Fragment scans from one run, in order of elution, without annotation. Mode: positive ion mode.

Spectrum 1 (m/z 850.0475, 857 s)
808.0016:100 850.0449:38 809.0040:22 675.9824:12 655.9775:7 245.9370:7 317.9445:6 563.9688:6 248.9176:5 319.9342:5

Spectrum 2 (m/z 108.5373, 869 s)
87.0046:100 86.0068:93 96.0072:65 88.0030:27

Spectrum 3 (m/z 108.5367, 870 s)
87.0049:100 96.0081:36 95.0319:35 104.9833:22

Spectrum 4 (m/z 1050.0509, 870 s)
129.0530:100 130.0571:12 1005.9485:11 130.1673:8 1031.9426:6 247.1327:6 580.8917:6 250.9154:6 696.9502:6 1029.9064:6

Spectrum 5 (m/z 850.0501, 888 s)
807.9983:100 850.0481:35 809.0002:21 675.9794:9 319.9378:6 543.9538:5 431.9497:5 807.8981:4 655.9681:4 695.9846:4

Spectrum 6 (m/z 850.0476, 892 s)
807.9984:100 850.0540:36 809.0027:14 675.9741:13 431.9411:7 809.0515:6 563.9696:6 339.9435:5 299.9286:5 250.9117:3

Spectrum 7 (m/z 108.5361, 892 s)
99.0198:100 96.0073:84 87.0061:39

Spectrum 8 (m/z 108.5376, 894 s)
96.0098:100 85.9926:68 104.0183:48 87.0028:36

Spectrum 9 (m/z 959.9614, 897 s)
957.9916:100 825.9741:40 713.9759:38 959.9704:17 843.9641:16 957.8604:16 447.9309:14 384.2508:14 579.9468:13 957.0011:12

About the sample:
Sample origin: Mus musculus
Acquired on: Bruker impact HD (Q-TOF)
Preparation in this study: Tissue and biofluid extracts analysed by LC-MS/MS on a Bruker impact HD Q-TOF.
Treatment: saline (vehicle control)
Time: embryonic day 17.5
Material: colon
Study: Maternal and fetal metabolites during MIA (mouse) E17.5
